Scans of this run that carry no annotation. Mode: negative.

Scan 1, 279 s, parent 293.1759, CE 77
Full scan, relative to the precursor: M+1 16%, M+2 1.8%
BEGIN PEAKS
71.014 51
184.941 40
192.117 50
193.161 39
220.147 583
220.174 41
221.155 999
236.105 539
274.882 56
293.178 48
END PEAKS

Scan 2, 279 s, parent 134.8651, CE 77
BEGIN PEAKS
44.958 7
99.926 8
127.062 8
134.866 999
END PEAKS

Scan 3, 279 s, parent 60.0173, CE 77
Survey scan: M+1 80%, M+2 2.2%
BEGIN PEAKS
60.017 999
END PEAKS

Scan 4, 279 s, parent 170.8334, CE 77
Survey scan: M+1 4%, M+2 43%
BEGIN PEAKS
73.013 90
98.955 110
154.069 230
170.833 999
END PEAKS

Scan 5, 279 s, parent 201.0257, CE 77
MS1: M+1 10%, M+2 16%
BEGIN PEAKS
59.014 999
61.989 87
86.038 65
157.036 79
END PEAKS

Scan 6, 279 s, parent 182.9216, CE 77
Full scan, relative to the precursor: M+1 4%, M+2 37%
BEGIN PEAKS
64.897 110
83.025 999
107.041 124
114.921 134
182.922 273
END PEAKS

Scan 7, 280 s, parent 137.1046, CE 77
BEGIN PEAKS
136.863 226
136.892 16
137.076 9
137.105 999
END PEAKS

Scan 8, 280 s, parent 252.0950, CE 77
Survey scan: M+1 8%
BEGIN PEAKS
61.027 167
95.004 153
153.065 375
170.092 999
END PEAKS

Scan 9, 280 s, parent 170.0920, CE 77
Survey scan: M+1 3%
BEGIN PEAKS
72.009 435
97.075 69
109.076 37
153.066 999
170.092 745
END PEAKS

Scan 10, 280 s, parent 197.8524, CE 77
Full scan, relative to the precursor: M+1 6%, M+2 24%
BEGIN PEAKS
61.988 999
91.111 46
95.865 38
120.096 39
END PEAKS

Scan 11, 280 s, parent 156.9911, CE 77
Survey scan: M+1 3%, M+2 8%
BEGIN PEAKS
59.014 999
75.948 89
112.923 155
END PEAKS

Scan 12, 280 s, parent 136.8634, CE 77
BEGIN PEAKS
59.014 24
78.994 23
90.096 29
136.863 999
END PEAKS

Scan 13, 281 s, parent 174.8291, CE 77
BEGIN PEAKS
66.080 310
78.023 327
149.850 308
154.136 349
174.828 999
END PEAKS

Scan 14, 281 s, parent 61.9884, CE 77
BEGIN PEAKS
45.994 66
61.988 999
END PEAKS

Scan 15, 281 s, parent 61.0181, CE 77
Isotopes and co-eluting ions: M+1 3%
BEGIN PEAKS
61.018 999
END PEAKS

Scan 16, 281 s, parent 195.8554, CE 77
BEGIN PEAKS
45.994 49
61.988 999
77.703 49
133.383 45
139.134 49
END PEAKS

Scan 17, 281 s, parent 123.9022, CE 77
BEGIN PEAKS
41.810 56
45.790 41
47.459 50
51.297 49
76.391 46
76.849 44
94.030 59
123.902 999
END PEAKS

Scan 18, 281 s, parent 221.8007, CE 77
BEGIN PEAKS
50.896 51
61.989 203
123.902 999
221.801 105
END PEAKS

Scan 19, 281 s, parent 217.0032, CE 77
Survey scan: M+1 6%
BEGIN PEAKS
59.014 999
66.155 126
131.548 109
154.606 127
174.994 370
END PEAKS

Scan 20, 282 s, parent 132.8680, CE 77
BEGIN PEAKS
65.093 8
132.868 999
END PEAKS

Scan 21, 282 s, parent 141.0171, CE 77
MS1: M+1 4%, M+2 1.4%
BEGIN PEAKS
59.014 999
END PEAKS

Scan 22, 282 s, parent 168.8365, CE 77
BEGIN PEAKS
40.966 148
42.435 215
44.484 161
50.510 161
61.727 126
152.062 294
168.836 999
END PEAKS

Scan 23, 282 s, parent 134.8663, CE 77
BEGIN PEAKS
99.926 11
134.866 999
END PEAKS

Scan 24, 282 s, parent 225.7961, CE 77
BEGIN PEAKS
123.903 304
125.900 999
127.898 172
225.797 188
END PEAKS

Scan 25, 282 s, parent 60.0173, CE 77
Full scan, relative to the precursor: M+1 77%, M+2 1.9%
BEGIN PEAKS
59.014 5
60.017 999
END PEAKS

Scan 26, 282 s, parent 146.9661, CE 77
BEGIN PEAKS
45.994 48
61.988 999
71.050 38
END PEAKS

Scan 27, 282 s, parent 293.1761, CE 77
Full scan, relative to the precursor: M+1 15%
BEGIN PEAKS
71.014 57
96.961 51
150.019 40
192.116 67
220.147 435
221.155 999
236.106 602
274.880 44
293.179 49
END PEAKS

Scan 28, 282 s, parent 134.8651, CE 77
BEGIN PEAKS
80.897 8
82.937 8
99.926 10
134.866 999
END PEAKS

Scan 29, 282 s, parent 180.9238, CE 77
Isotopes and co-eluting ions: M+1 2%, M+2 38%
BEGIN PEAKS
41.015 123
56.998 68
83.025 999
91.078 68
92.978 95
112.923 108
180.924 141
END PEAKS

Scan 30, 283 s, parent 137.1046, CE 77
BEGIN PEAKS
90.914 6
92.977 6
137.105 999
END PEAKS

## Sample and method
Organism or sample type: Escherichia coli
MS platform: Thermo Orbitrap Exploris 240
Preparation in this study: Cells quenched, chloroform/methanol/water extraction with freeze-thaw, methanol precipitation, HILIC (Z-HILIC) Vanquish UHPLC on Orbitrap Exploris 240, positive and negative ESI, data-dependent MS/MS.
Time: 0 h
Strain: clinical isolate
Dose: 4x MIC
Material: bacterial cell pellet
Dataset: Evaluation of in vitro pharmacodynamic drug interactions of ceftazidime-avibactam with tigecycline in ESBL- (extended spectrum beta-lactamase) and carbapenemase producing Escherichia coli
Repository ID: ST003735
